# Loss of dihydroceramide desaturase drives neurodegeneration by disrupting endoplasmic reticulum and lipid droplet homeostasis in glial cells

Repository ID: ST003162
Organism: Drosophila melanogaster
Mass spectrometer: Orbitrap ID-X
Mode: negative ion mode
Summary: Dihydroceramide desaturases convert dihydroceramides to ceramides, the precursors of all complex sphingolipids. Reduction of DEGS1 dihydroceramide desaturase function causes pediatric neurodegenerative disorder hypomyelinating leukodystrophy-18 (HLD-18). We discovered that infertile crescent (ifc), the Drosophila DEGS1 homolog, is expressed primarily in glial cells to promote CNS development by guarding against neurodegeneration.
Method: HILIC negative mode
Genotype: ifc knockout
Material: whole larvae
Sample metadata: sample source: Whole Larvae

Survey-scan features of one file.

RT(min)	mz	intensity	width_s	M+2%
3.96	101.024	3.9e4	8	-
3.96	125.001	2.1e4	5	-
3.97	259.130	1.2e5	10	-
3.97	91.022	1.1e5	4	-
3.97	87.009	2.8e4	60	-
3.97	131.046	2.8e4	6	-
3.97	353.089	2.3e4	5	-
3.98	113.024	2.3e4	15	-
3.98	114.020	2.3e4	54	-
3.98	329.029	1.9e4	6	-
3.98	225.099	1.7e4	7	-
3.98	199.170	1.7e4	39	-
3.99	88.040	1.4e5	12	-
3.99	76.970	8.2e4	5	-
3.99	112.052	6.6e4	20	-
3.99	92.025	5.4e4	7	-
3.99	88.004	4.6e4	3	-
3.99	131.046	2.9e4	4	-
3.99	232.094	1.9e4	7	-
4.00	91.022	1.1e5	2	-
4.00	99.020	6.6e4	6	-
4.00	155.002	1.6e4	41	-
4.01	150.023	4.3e4	6	-
4.01	95.980	3.7e4	7	-
4.01	71.014	2.6e4	22	-
4.01	215.093	2.1e4	9	-
4.01	201.088	1.7e4	7	-
4.01	145.014	1.7e4	9	-
4.01	253.218	1.2e4	40	-
4.02	91.030	7.9e4	4	-
4.02	138.020	2.2e4	8	-
4.02	227.104	1.9e4	8	-
4.02	123.045	1.8e4	7	-
4.02	94.030	1.6e4	10	-
4.03	99.020	6.9e4	8	-
4.04	86.037	4.2e4	3	-
4.04	216.099	2.4e4	4	-
4.04	236.079	1.9e4	8	-
4.04	251.115	1.9e4	7	-
4.04	190.072	1.3e4	6	-
4.05	91.022	1.1e5	5	-
4.05	76.970	8.4e4	4	-
4.05	90.010	4.3e4	6	-
4.05	131.084	2.0e4	15	-
4.05	190.051	1.7e4	9	-
4.06	207.078	2.1e4	8	-
4.06	148.040	1.7e4	14	-
4.07	144.045	3.2e4	8	-
4.07	146.061	1.4e4	9	-
4.07	433.194	1.3e4	7	-
4.07	211.001	1.3e5	6	-
4.07	141.021	5.4e4	3	-
4.07	95.980	3.6e4	6	-
4.08	149.046	1.1e5	4	-
4.08	166.054	8.4e4	11	-
4.08	256.060	8.3e4	9	-
4.08	91.030	8.0e4	10	-
4.08	103.040	4.1e4	49	-
4.08	111.082	3.5e4	7	-
4.08	258.057	2.3e4	10	-
4.09	86.037	7.6e4	6	-
4.09	96.976	1.4e4	7	-
4.11	76.970	8.9e4	4	-
4.11	180.059	6.9e4	4	-
4.11	161.046	4.2e4	6	-
4.11	242.115	3.2e4	7	-
4.11	207.051	2.6e4	7	-
4.11	142.051	2.1e4	15	-
4.11	101.024	1.6e5	10	-
4.11	119.035	5.5e4	11	-
4.11	200.057	4.2e4	10	-
4.11	74.025	3.5e4	13	-
4.11	283.078	1.5e4	10	-
4.12	149.045	1.8e5	3	-
4.13	76.970	8.1e4	3	-
4.13	92.025	4.3e4	6	-
4.13	90.010	4.1e4	2	-
4.13	110.940	3.5e4	10	-
4.14	99.020	7.0e4	4	-
4.15	149.046	1.4e5	2	-
4.15	131.091	1.8e5	4	-
4.15	168.024	1.5e5	2	-
4.15	245.114	4.4e4	7	-
4.15	100.040	3.3e4	15	-
4.15	130.090	2.4e4	3	-
4.15	458.117	2.0e4	5	-
4.16	114.936	4.5e4	17	-
4.17	167.017	2.1e4	4	-
4.18	116.025	4.8e4	27	-
4.18	130.041	2.0e4	9	-
4.19	135.945	1.1e5	8	-
4.19	161.046	5.0e4	7	-
4.19	347.084	4.2e4	5	-
4.19	130.931	3.5e4	16	-
4.19	173.489	1.6e4	5	-
4.19	83.025	8.0e4	3	-
4.19	136.943	7.5e4	16	-
4.19	253.120	4.5e4	7	-
4.19	189.003	3.2e4	8	-
4.19	367.105	2.9e4	7	-
4.19	157.052	2.7e4	4	-
4.19	131.035	2.6e4	25	-
4.19	221.067	1.9e4	10	-
4.19	357.031	1.3e4	6	-
4.19	211.109	1.2e4	27	-
4.20	168.018	7.5e4	4	-
4.20	124.015	5.8e4	8	-
4.22	76.970	8.8e4	10	-
4.22	168.018	7.3e4	3	-
4.22	90.010	4.4e4	5	-
4.23	95.980	4.1e4	7	-
4.23	96.970	6.2e4	1	-
4.24	136.943	7.4e4	2	-
4.24	141.021	6.1e4	9	-
4.24	119.025	5.0e4	19	-
4.24	92.025	4.4e4	10	-
4.25	83.025	8.7e4	27	-
4.25	130.041	2.0e4	3	-
4.25	354.105	1.5e4	11	-
4.26	91.030	8.5e4	5	-
4.26	196.054	7.4e4	3	-
4.26	157.052	2.7e4	5	-
4.26	367.030	1.3e4	6	-
4.27	128.035	1.9e5	7	-
4.27	114.936	4.9e4	8	-
4.28	96.970	8.2e4	8	-
4.28	166.975	5.4e4	8	-
4.28	74.025	4.0e4	9	-
4.28	383.100	2.0e4	6	-
4.28	101.024	5.8e4	5	-
4.28	177.040	1.2e4	10	-
4.29	136.943	8.0e4	3	-
4.29	199.001	6.0e4	8	-
4.29	143.108	4.8e4	25	-
4.29	121.041	3.9e4	33	-
4.29	243.062	3.9e4	9	-
4.29	354.106	1.3e4	5	-
4.30	196.054	9.2e4	2	-
4.30	363.079	5.9e4	7	-
4.30	242.078	3.0e4	8	-
4.30	399.095	2.4e4	6	-
4.30	130.041	1.8e4	2	-
4.30	165.031	1.3e4	11	-
4.30	195.046	1.3e4	4	-
4.32	91.022	1.2e5	15	-
4.32	151.061	5.0e4	3	-
4.33	204.086	7.2e4	2	-
4.33	134.048	2.2e4	4	-
4.33	166.054	9.9e4	23	-
4.33	135.945	9.8e4	24	-
4.33	91.030	8.2e4	5	-
4.33	99.020	6.8e4	9	-
4.33	127.076	1.6e4	9	-
4.33	228.099	1.4e4	7	-
4.33	118.041	1.4e4	49	-
4.34	90.010	4.5e4	2	-
4.34	110.940	4.2e4	17	-
4.34	103.040	4.1e4	5	-
4.34	171.066	3.5e4	8	-
4.34	107.025	2.9e4	10	-
4.35	101.024	4.2e4	3	-
4.35	171.077	2.4e4	16	-
4.35	103.004	2.4e4	11	-
4.35	355.105	1.6e4	7	-
4.36	91.022	1.1e5	2	-
4.36	179.056	8.7e4	7	-
4.37	165.040	8.7e4	2	-
4.37	274.049	1.5e5	8	-
4.37	304.034	1.1e5	7	-
4.37	90.010	4.3e4	5	-
4.38	151.061	7.2e4	5	-
4.38	114.936	4.8e4	5	-
4.38	98.025	3.5e4	17	-
4.38	116.929	2.6e4	21	-
4.38	130.041	2.1e4	5	-
4.38	143.046	1.7e4	10	-
4.38	203.077	1.6e4	3	-
4.39	91.030	8.6e4	12	-
4.39	129.019	6.0e4	23	-
4.40	91.022	1.2e5	14	-
4.40	88.040	9.7e4	11	-
4.40	136.943	8.4e4	6	-
4.40	123.902	3.7e4	39	-
4.40	233.078	1.9e4	9	-
4.40	275.052	1.5e4	9	-
4.41	97.041	6.3e4	3	-
4.41	103.040	3.9e4	8	-
4.41	74.025	3.4e4	3	-
4.41	96.977	3.0e4	33	-
4.41	130.051	1.4e4	9	-
4.41	117.054	1.4e4	7	-
4.42	76.970	8.5e4	7	-
4.42	95.980	4.3e4	11	-
4.42	225.065	2.3e4	9	-
4.42	204.080	1.9e4	7	-
4.43	116.051	1.6e5	7	-
4.43	112.052	6.6e4	20	-
4.43	157.052	2.8e4	16	-
4.44	142.066	4.8e4	9	-
4.44	236.078	4.4e4	8	-
4.44	92.025	4.2e4	3	-
4.44	159.093	1.5e4	8	-
4.45	128.035	1.9e5	12	-
4.45	99.020	7.0e4	2	-
4.45	97.041	6.3e4	5	-
4.45	113.036	2.8e4	21	-
4.45	159.066	1.9e4	10	-
4.45	232.094	1.5e4	7	-
4.45	120.057	1.3e4	47	-
4.46	101.024	4.2e4	6	-
4.46	134.895	4.0e4	5	-
4.46	196.074	1.5e4	6	-
4.47	90.010	4.1e4	3	-
4.47	87.009	3.3e4	10	-
4.47	230.067	2.1e4	9	-
4.47	136.943	8.0e4	17	-
4.47	74.025	3.4e4	3	-
4.47	182.022	2.7e4	8	-
4.47	154.947	1.2e4	31	-
4.48	116.928	9.2e4	13	-
4.48	116.051	8.6e4	3	-
4.48	130.041	2.0e4	4	-
4.49	146.082	4.3e4	8	-
4.50	114.936	5.0e4	7	-
4.50	166.044	1.9e4	10	-
4.50	239.077	1.4e4	9	-
4.51	97.041	5.4e4	5	-
4.51	90.010	3.9e4	25	-
4.51	101.024	3.8e4	5	-
4.52	116.934	2.6e4	34	-
4.54	94.982	1.2e4	1	-
4.55	130.041	1.7e4	6	-
4.56	174.017	6.9e4	6	-
4.56	141.021	5.4e4	23	-
4.56	92.025	4.0e4	4	-
4.56	110.940	3.6e4	2	-
4.56	116.934	3.1e4	14	-
4.56	351.056	2.4e4	8	-
4.56	349.058	2.4e4	7	-
4.56	243.146	1.5e4	11	-
4.56	341.072	1.4e4	5	-
4.56	132.929	2.1e4	45	-
4.56	197.007	1.4e4	10	-
4.57	373.037	1.2e4	5	-
4.58	132.868	1.6e4	10	-
4.59	87.009	1.4e5	13	-
4.59	115.004	1.4e5	10	-
4.59	91.030	7.0e4	3	-
4.59	112.052	6.0e4	7	-
4.59	130.931	4.8e4	32	-
4.59	101.024	4.0e4	2	-
4.59	125.900	2.7e4	26	-
4.60	123.902	6.6e4	29	-
4.61	88.041	8.1e4	4	-
4.61	114.936	6.0e4	10	-
4.61	359.043	5.2e4	7	-
4.61	373.039	1.7e4	7	-
4.61	125.899	1.6e4	42	-
4.61	273.121	1.4e4	7	-
4.62	101.024	5.0e4	2	-
4.62	157.052	1.8e4	8	-
4.62	274.950	1.5e4	14	-
4.63	128.072	1.3e4	8	-
4.64	245.114	2.1e4	14	-
4.65	119.025	3.9e4	2	-
4.65	98.025	2.8e4	5	-
4.65	83.025	5.6e4	3	-
4.65	114.053	2.7e4	2	-
4.65	120.012	1.7e4	13	-
4.66	130.041	1.5e4	4	-
4.68	101.025	9.8e4	4	-
4.69	362.077	1.8e4	7	-
4.69	294.029	1.7e4	8	-
4.69	363.074	8.8e4	6	-
4.70	391.571	2.2e4	8	-
4.70	173.489	1.7e4	2	-
4.70	112.040	1.2e4	19	-
4.71	113.024	1.5e5	2	-
4.71	294.029	1.7e4	7	-
4.71	785.156	1.7e4	8	-
4.71	130.041	1.6e4	5	-
4.72	91.030	4.7e4	8	-
4.73	115.053	4.5e4	5	-
4.73	784.153	5.7e4	9	-
4.73	366.109	5.0e4	4	-
4.73	211.084	2.7e4	9	-
4.74	113.024	1.8e5	5	-
4.74	179.056	5.0e4	7	-
4.74	116.928	4.9e4	23	-
4.74	368.108	3.9e4	4	-
4.74	85.030	2.1e4	16	-
4.74	242.052	1.9e4	11	-
4.74	176.056	1.8e4	9	-
4.75	71.014	1.2e5	12	-
4.75	173.489	1.6e4	12	-
4.76	95.014	1.5e4	12	-
4.77	88.040	6.4e4	2	-
4.77	119.035	3.2e4	16	-
4.77	125.024	2.2e4	14	-
4.77	101.024	1.7e5	5	-
4.77	143.035	1.3e5	11	-
4.77	215.033	1.3e5	9	29
4.77	366.109	7.2e4	9	-
4.77	129.019	6.5e4	27	-
4.77	131.035	4.8e4	11	-
4.77	115.053	4.4e4	5	-
4.77	178.037	2.7e4	8	-
4.77	283.030	1.3e4	10	-
4.78	114.936	4.1e4	4	-
4.78	142.051	1.9e4	15	-
4.79	78.959	4.2e4	2	-
4.79	85.030	2.0e4	12	-
4.79	173.488	1.7e4	5	-
4.80	97.004	2.1e4	8	-
4.80	130.041	1.5e4	3	-
4.81	128.035	1.6e5	3	-
4.81	256.060	2.6e4	10	-
4.81	134.895	2.1e4	9	-
4.81	267.074	1.9e4	2	-
4.81	201.088	1.5e4	7	-
4.82	88.040	7.9e4	3	-
4.82	112.052	5.3e4	9	18
4.83	147.030	6.8e4	65	-
4.83	119.025	4.5e4	17	-
4.83	114.936	4.5e4	4	-
4.83	98.025	2.8e4	5	-
4.83	368.109	2.5e4	4	-
4.83	202.083	2.0e4	8	-
4.83	146.046	1.4e4	9	-
4.84	383.100	1.1e5	5	-
4.84	291.049	2.5e4	7	-
4.84	382.104	1.9e4	6	-
4.85	269.030	2.7e4	7	-
4.85	116.025	3.9e4	3	-
4.85	102.056	2.3e4	5	-
4.85	143.071	1.2e4	11	-
4.86	112.986	2.4e4	26	-
4.87	128.035	1.6e5	3	-
4.88	281.088	4.8e4	10	-
4.88	103.040	2.8e4	3	-
4.88	359.156	1.6e4	4	-
4.89	91.030	6.3e4	8	-
4.89	87.009	3.6e4	4	-
4.90	114.936	3.6e4	2	-
4.90	116.025	3.6e4	18	-
4.90	332.075	1.9e4	9	-
4.90	130.041	1.6e4	6	-
4.90	394.077	1.5e4	7	-
4.90	222.978	1.2e4	8	-
4.91	110.940	2.7e4	31	-
4.91	231.099	2.3e4	12	-
4.93	180.067	9.5e4	2	-
4.93	168.078	5.9e4	9	3
4.93	114.936	3.8e4	6	-
4.94	166.054	6.7e4	17	-
4.94	90.010	3.6e4	4	-
4.94	103.040	3.3e4	6	-
4.94	191.020	3.3e4	11	-
4.94	121.041	3.1e4	20	-
4.94	359.157	1.9e4	7	-
4.95	157.052	2.3e4	8	-
4.95	352.064	1.4e4	5	-
4.95	97.041	5.5e4	3	-
4.95	87.009	3.0e4	4	-
4.96	128.035	1.7e5	6	-
4.96	98.025	3.5e4	8	-
4.97	245.078	3.1e4	8	-
4.98	101.025	5.1e4	3	-
5.00	359.157	1.5e4	6	-
5.00	401.157	1.4e4	7	-
5.00	177.041	1.5e4	10	-
5.02	112.052	6.6e4	18	-
5.03	360.130	2.8e4	9	-
5.03	157.052	1.7e4	4	-
5.03	91.030	6.9e4	10	-
5.04	114.936	3.7e4	8	-
5.04	174.077	1.7e4	8	-
5.04	150.056	1.2e4	7	-
5.05	83.025	6.5e4	20	-
5.05	123.902	3.9e4	12	-
5.05	206.046	2.7e4	8	-
5.05	109.942	1.5e4	6	-
5.06	202.049	1.7e5	14	-
5.06	116.072	1.5e5	4	-
5.06	91.022	1.2e5	22	-
5.06	361.140	1.1e5	5	-
5.06	88.041	9.8e4	4	-
5.06	383.123	9.8e4	9	-
5.06	362.145	9.1e4	12	-
5.06	162.056	8.5e4	8	-
5.06	134.061	5.5e4	10	-
5.06	223.073	4.5e4	7	-
5.06	103.040	3.7e4	14	-
5.06	118.051	2.7e4	192	-
5.06	189.077	2.6e4	8	-
5.06	323.098	1.9e4	19	-
5.06	522.185	1.7e4	5	-
5.06	214.072	1.5e4	11	-
5.06	243.099	1.3e4	9	-
5.06	130.087	1.7e5	5	-
